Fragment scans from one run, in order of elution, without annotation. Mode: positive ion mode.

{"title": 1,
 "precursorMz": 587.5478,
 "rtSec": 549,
 "peakList": {"558.0148": 5,"587.5493": 100}}

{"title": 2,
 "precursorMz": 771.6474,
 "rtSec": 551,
 "peakList": {"184.0720": 100,"185.0766": 6,"195.0008": 5,"489.3847": 5,"543.4279": 3,"603.5334": 8,"631.5630": 3,"633.5801": 32,"634.5914": 10,"771.6485": 40}}

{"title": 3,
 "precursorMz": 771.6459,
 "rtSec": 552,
 "peakList": {"184.0724": 100,"185.0727": 6,"195.0038": 3,"543.4433": 3,"571.4645": 3,"603.5324": 11,"631.5607": 3,"633.5833": 40,"634.5827": 9,"771.6500": 37}}

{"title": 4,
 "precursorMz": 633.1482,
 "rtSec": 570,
 "peakList": {"223.0607": 5,"225.0438": 5,"225.0615": 7,"299.0586": 7,"300.0650": 5,"355.0677": 8,"356.0700": 6,"357.0677": 14,"358.0709": 5,"633.1507": 100}}

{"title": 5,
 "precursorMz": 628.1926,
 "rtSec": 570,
 "peakList": {"223.0616": 46,"225.0406": 20,"281.0511": 16,"285.0081": 23,"299.0614": 34,"355.0688": 100,"356.0715": 33,"357.0661": 17,"359.0274": 21,"371.1011": 19}}

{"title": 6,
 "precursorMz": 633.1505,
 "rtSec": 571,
 "peakList": {"223.0629": 10,"225.0580": 6,"287.0056": 7,"299.0620": 8,"301.0563": 7,"355.0703": 11,"356.0676": 7,"357.0688": 15,"373.0960": 4,"633.1497": 100}}

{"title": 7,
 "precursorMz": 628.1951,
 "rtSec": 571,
 "peakList": {"223.0632": 54,"225.0409": 32,"285.0087": 43,"299.0617": 48,"300.0606": 16,"355.0687": 100,"356.0725": 31,"357.0659": 19,"359.0284": 27,"371.1043": 25}}

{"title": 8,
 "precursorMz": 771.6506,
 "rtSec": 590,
 "peakList": {"184.0727": 70,"195.0021": 12,"467.4126": 6,"489.3897": 8,"549.4893": 8,"603.5387": 10,"604.5381": 6,"633.5798": 20,"634.5806": 10,"771.6482": 100}}

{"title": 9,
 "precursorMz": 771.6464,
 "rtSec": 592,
 "peakList": {"184.0720": 92,"185.0764": 6,"195.0011": 20,"365.0949": 8,"489.3977": 9,"603.5371": 18,"631.5676": 6,"633.5851": 22,"634.5930": 7,"771.6486": 100}}

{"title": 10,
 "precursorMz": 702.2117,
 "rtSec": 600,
 "peakList": {"223.0630": 44,"285.0092": 29,"299.0611": 56,"355.0687": 100,"356.0688": 39,"357.0683": 20,"359.0266": 32,"360.0302": 14,"371.1002": 21,"429.0871": 22}}

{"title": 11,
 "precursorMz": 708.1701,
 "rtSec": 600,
 "peakList": {"223.0630": 7,"225.0610": 6,"285.0088": 4,"356.0695": 6,"357.0678": 11,"358.0650": 5,"359.0696": 5,"361.0269": 7,"365.1038": 14,"708.1688": 100}}

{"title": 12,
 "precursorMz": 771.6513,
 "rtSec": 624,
 "peakList": {"184.0723": 32,"195.0017": 10,"467.4033": 8,"521.4556": 8,"543.4401": 8,"549.4862": 6,"571.4727": 5,"603.5409": 9,"633.5831": 6,"771.6474": 100}}

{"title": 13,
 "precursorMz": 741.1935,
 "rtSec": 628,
 "peakList": {"149.0441": 34,"167.0545": 33,"225.0410": 35,"239.0946": 41,"299.0606": 100,"300.0610": 37,"341.0180": 27,"355.0680": 25,"359.0277": 66,"415.0358": 25}}

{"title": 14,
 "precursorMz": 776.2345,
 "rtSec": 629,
 "peakList": {"184.0733": 22,"223.0625": 27,"299.0606": 45,"355.0691": 100,"356.0685": 37,"357.0645": 24,"359.0296": 46,"371.1025": 35,"429.0879": 26,"772.6537": 40}}

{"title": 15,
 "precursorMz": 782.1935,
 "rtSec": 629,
 "peakList": {"184.0715": 100,"185.0742": 6,"355.0686": 7,"357.0662": 12,"523.4642": 6,"603.5415": 7,"782.1876": 27}}

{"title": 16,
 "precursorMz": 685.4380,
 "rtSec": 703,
 "peakList": {"684.4402": 5,"685.4382": 100}}

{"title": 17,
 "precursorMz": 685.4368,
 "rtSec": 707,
 "peakList": {"685.4362": 100}}

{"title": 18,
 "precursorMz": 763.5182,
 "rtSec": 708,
 "peakList": {"101.0706": 100,"102.0740": 4,"760.0157": 4,"760.2621": 20,"760.5158": 11,"760.7635": 8,"761.0176": 5,"761.2230": 3}}

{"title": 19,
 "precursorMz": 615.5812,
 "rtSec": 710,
 "peakList": {"365.1027": 2,"615.5815": 100}}

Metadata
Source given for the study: food metagenome
MS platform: maXis
This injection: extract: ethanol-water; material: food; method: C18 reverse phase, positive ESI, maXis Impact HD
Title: GFOP - Food - Plate1-26;28
Tags: Food, Global FoodOmics, GFOP, Beverage
Repository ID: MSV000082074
